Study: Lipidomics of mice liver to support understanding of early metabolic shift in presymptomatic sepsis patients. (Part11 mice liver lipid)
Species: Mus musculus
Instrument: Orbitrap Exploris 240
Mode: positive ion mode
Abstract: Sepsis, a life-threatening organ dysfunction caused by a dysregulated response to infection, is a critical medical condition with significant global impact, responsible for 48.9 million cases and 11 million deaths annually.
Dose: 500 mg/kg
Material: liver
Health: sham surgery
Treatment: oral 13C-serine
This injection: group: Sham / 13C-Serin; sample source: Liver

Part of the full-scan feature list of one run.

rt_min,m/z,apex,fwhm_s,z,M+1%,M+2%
16.83,972.895,4.7e5,5,1,66,29
16.83,890.817,4.0e5,6,1,60,-
16.83,946.880,3.8e5,5,1,62,31
16.83,894.848,3.4e5,6,1,65,20
16.83,864.800,1.7e5,9,-,-,-
16.83,1322.869,1.4e5,3,2,152,-
16.85,680.634,8.5e5,5,1,53,13
16.85,1354.251,6.1e5,5,1,84,48
16.85,696.608,4.2e5,6,1,49,14
16.85,1337.264,3.2e5,5,-,-,-
16.85,1332.320,2.9e5,3,-,-,-
16.85,1026.995,2.6e5,3,1,69,-
16.85,703.709,2.1e5,3,-,-,-
16.85,1316.295,2.0e5,3,1,87,-
16.85,717.725,1.5e5,3,-,-,-
16.87,1326.279,4.4e5,4,1,94,49
16.88,1331.233,5.6e5,5,1,90,-
16.88,668.635,1.4e5,3,-,-,-
16.91,1360.380,1.7e5,3,2,143,-
16.93,986.911,6.8e5,5,1,75,35
16.93,959.883,1.8e5,5,-,-,-
16.94,930.848,1.2e6,5,1,66,-
16.94,909.788,1.1e6,4,1,64,25
16.94,960.895,1.1e6,5,1,64,26
16.94,935.804,8.4e5,5,1,58,20
16.94,878.817,7.9e5,5,1,60,-
16.94,925.762,6.1e5,4,1,60,23
16.94,934.878,5.3e5,5,1,64,24
16.94,883.772,4.8e5,5,1,66,23
16.94,946.880,4.2e5,5,1,69,-
16.94,951.778,4.0e5,5,1,67,27
16.94,899.745,2.7e5,3,1,65,27
16.94,956.863,2.6e5,5,1,94,-
16.94,920.863,2.0e5,5,-,-,-
16.94,1012.927,1.3e5,5,1,78,-
16.95,852.801,6.8e5,5,1,62,18
16.95,908.864,4.4e5,6,1,68,20
16.95,857.757,4.0e5,5,1,71,26
16.95,873.731,2.1e5,5,1,60,-
16.95,961.821,1.5e5,4,1,65,-
16.97,426.343,1.4e5,272,-,-,-
16.99,1397.389,1.3e5,3,2,131,-
17.06,866.817,1.3e5,9,1,68,-
17.20,932.864,1.4e5,5,1,66,-
17.21,880.832,4.6e5,5,1,59,22
17.21,885.788,3.1e5,4,1,52,15
17.21,936.895,3.0e5,5,1,60,22
17.21,906.848,1.3e5,5,1,71,-
17.21,922.880,1.3e5,5,1,44,-
17.22,901.761,1.5e5,4,1,54,-
17.44,908.864,3.0e5,5,1,64,26
17.44,964.926,2.2e5,5,1,65,-
17.45,913.820,1.7e5,5,1,55,-
17.53,922.880,1.3e5,7,1,56,-
17.67,936.894,1.6e5,7,1,64,-
17.90,739.551,1.4e5,21,-,-,-
17.90,772.566,1.3e5,5,-,-,-
18.32,473.377,1.6e5,158,-,-,-
18.37,716.437,1.5e5,275,-,-,-
18.59,789.577,1.4e5,22,-,-,-
18.71,658.511,1.4e5,220,-,-,-
18.93,687.507,1.3e5,5,-,-,-
19.04,338.342,2.1e5,256,-,-,-
19.49,372.244,1.6e5,234,-,-,-
19.56,869.147,1.4e5,146,-,-,-
19.61,752.563,1.8e5,127,-,-,-
19.61,720.539,1.6e5,64,-,-,-
19.68,740.221,1.6e5,11,-,-,-
19.69,371.241,7.1e5,247,-,-,-
19.69,724.042,1.8e5,14,-,-,-
19.70,277.910,1.6e5,173,-,-,-
19.75,228.105,9.1e5,188,-,-,-
19.86,817.609,1.5e5,8,-,-,-
20.03,243.942,2.6e5,184,-,-,-
20.37,753.563,1.3e5,12,-,-,-
20.59,720.874,1.4e5,34,-,-,-
20.61,731.536,1.3e5,27,-,-,-
20.67,245.100,2.2e5,256,-,-,-
20.68,765.569,1.3e5,5,-,-,-
20.69,733.546,1.4e5,9,-,-,-
20.71,811.604,1.5e5,29,-,-,-
20.75,722.582,2.0e5,273,1,27,-
20.76,685.436,2.4e5,271,-,-,-
20.83,721.579,4.0e5,274,-,-,-
20.83,984.726,1.4e5,130,-,-,-
20.88,294.939,2.3e5,183,-,-,-
20.88,569.434,1.5e5,81,-,-,-
20.93,216.923,4.8e5,259,-,-,-
20.95,345.898,1.8e5,149,-,-,-
20.97,352.898,2.2e5,65,-,-,-
20.97,218.920,1.7e5,201,-,-,-
20.98,420.885,3.2e5,67,-,-,-
20.99,360.363,1.5e6,241,1,30,4
20.99,304.300,4.0e5,18,1,20,-
20.99,217.105,2.8e5,40,-,-,-
20.99,488.873,2.4e5,69,-,-,-
20.99,624.848,2.1e5,6,-,-,-
20.99,692.835,2.0e5,7,-,-,-
20.99,556.860,2.0e5,10,-,-,-
20.99,447.904,1.6e5,90,-,-,-
20.99,332.331,1.5e5,159,-,-,-
20.99,828.809,1.4e5,6,-,-,-
21.00,760.822,1.4e5,6,-,-,-
21.01,295.957,4.5e5,5,-,-,-
21.01,408.919,4.0e5,7,1,16,12
21.01,340.932,1.9e5,8,-,-,-
21.02,362.926,6.6e5,7,1,6,-
21.02,395.411,4.2e5,3,1,21,-
21.02,770.851,2.9e5,6,1,14,-
21.02,838.839,2.5e5,5,1,19,-
21.02,612.882,2.3e5,7,-,-,-
21.02,304.895,2.1e5,11,-,-,-
21.02,514.875,1.6e5,6,-,-,-
21.02,279.179,1.4e5,5,-,-,-
21.02,718.836,1.3e5,5,-,-,-
21.03,430.914,1.0e6,7,-,-,-
21.03,498.901,6.4e5,7,-,-,-
21.03,566.889,6.0e5,6,1,8,-
21.03,272.944,5.3e5,7,1,14,15
21.03,702.864,5.0e5,5,1,10,-
21.03,634.876,4.7e5,6,-,-,-
21.03,242.925,3.0e5,7,-,-,-
21.03,560.871,2.5e5,6,-,-,-
21.03,544.894,2.2e5,7,1,21,21
21.03,906.827,2.1e5,4,-,-,-
21.03,446.888,1.8e5,7,-,-,-
21.03,582.863,1.7e5,5,-,-,-
21.03,680.869,1.7e5,6,-,-,-
21.03,378.900,1.7e5,6,-,-,-
21.03,748.856,1.7e5,5,-,-,-
21.03,440.870,1.6e5,9,-,-,-
21.03,346.009,1.6e5,10,-,-,-
21.03,497.480,1.5e5,3,2,60,-
21.04,288.922,8.1e5,12,-,-,-
21.04,424.897,3.6e5,7,-,-,-
21.04,492.884,2.5e5,7,-,-,-
21.04,476.907,2.2e5,7,-,-,-
21.04,696.846,2.1e5,6,-,-,-
21.04,628.859,2.0e5,7,-,-,-
21.04,220.935,1.8e5,21,-,-,-
21.04,764.833,1.8e5,5,1,34,-
21.04,356.909,1.5e5,9,-,-,-
21.04,816.844,1.4e5,5,-,-,-
21.04,832.821,1.4e5,5,-,-,-
21.05,436.871,1.5e5,6,-,-,-
21.05,504.859,1.5e5,5,-,-,-
21.06,368.883,1.5e5,7,-,-,-
21.06,232.908,1.3e5,8,-,-,-
21.07,300.895,2.3e5,7,-,-,-
21.14,294.878,1.3e5,18,-,-,-
21.23,513.843,1.9e5,3,-,-,-
